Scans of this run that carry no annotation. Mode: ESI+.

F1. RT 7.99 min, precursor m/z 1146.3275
ions = [
    (1146.332,100),
    (1111.296,14),
    (371.102,13),
    (355.070,12),
    (429.089,11),
    (445.120,9),
    (503.107,4),
    (281.051,3),
    (341.018,3),
    (519.139,2),
    (577.127,1),
    (1095.262,1),
    (221.085,1),
    (267.000,1),
    (297.083,1),
    (651.145,1),
    (889.235,1),
    (415.040,1)
]

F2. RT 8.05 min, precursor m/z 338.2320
ions = [
    (59.062,100),
    (60.065,17),
    (60.082,14),
    (149.018,6),
    (321.319,6),
    (303.291,6),
    (280.096,3),
    (135.119,3),
    (279.160,3),
    (149.033,3),
    (171.138,3),
    (88.114,3),
    (83.089,2)
]

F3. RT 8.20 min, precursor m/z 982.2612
ions = [
    (982.259,100),
    (371.102,14),
    (355.071,11),
    (445.121,9),
    (429.089,7),
    (341.017,3),
    (281.051,3),
    (519.141,2),
    (503.112,1),
    (297.084,1),
    (266.997,1),
    (521.125,1),
    (223.061,1),
    (373.074,1)
]

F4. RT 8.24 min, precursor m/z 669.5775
ions = [
    (669.582,100),
    (59.062,10),
    (59.073,3),
    (609.250,1),
    (609.853,1),
    (413.259,1)
]

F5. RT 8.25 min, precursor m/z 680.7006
ions = [
    (663.456,100),
    (607.393,28),
    (551.328,19),
    (495.266,17),
    (439.207,3),
    (680.702,2)
]

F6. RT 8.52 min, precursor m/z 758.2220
ions = [
    (758.224,100),
    (281.051,13),
    (503.109,11),
    (429.088,8),
    (341.018,6),
    (355.071,4),
    (415.037,4),
    (221.084,3),
    (147.065,1),
    (326.967,1),
    (207.031,1),
    (295.104,1),
    (755.810,1),
    (741.197,1),
    (266.999,1)
]

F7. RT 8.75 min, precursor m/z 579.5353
ions = [
    (301.142,100),
    (579.534,67)
]

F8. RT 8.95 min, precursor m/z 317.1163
ions = [
    (317.116,100),
    (256.963,5),
    (274.966,5),
    (282.245,3),
    (256.976,3),
    (128.955,3),
    (282.261,2),
    (231.951,2),
    (88.112,2),
    (258.248,1),
    (256.946,1),
    (214.137,1)
]

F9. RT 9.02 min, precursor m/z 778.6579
ions = [
    (778.662,100),
    (743.623,92),
    (473.331,22),
    (761.637,17),
    (221.048,13),
    (725.612,9),
    (491.344,6),
    (461.296,6),
    (237.044,4),
    (579.533,3),
    (489.323,3),
    (713.575,3),
    (760.639,2),
    (731.580,2),
    (193.017,2)
]

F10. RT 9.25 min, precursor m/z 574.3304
ions = [
    (279.160,100),
    (149.023,29),
    (205.087,26),
    (296.186,5)
]

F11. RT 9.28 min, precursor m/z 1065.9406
ions = [
    (391.282,100),
    (1065.943,98),
    (640.642,65),
    (675.668,24),
    (1005.867,12),
    (360.354,12),
    (640.610,11),
    (149.021,10),
    (680.604,6),
    (1005.652,5),
    (680.629,4),
    (407.977,3),
    (391.324,3),
    (680.650,2)
]

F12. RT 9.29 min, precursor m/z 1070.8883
ions = [
    (1070.897,100),
    (680.621,98),
    (413.266,93),
    (663.456,5)
]

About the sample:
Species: Homo sapiens
Sample: run type: standard; method: reversed-phase LC-MS positive mode QTOF; material: lipid standards
Data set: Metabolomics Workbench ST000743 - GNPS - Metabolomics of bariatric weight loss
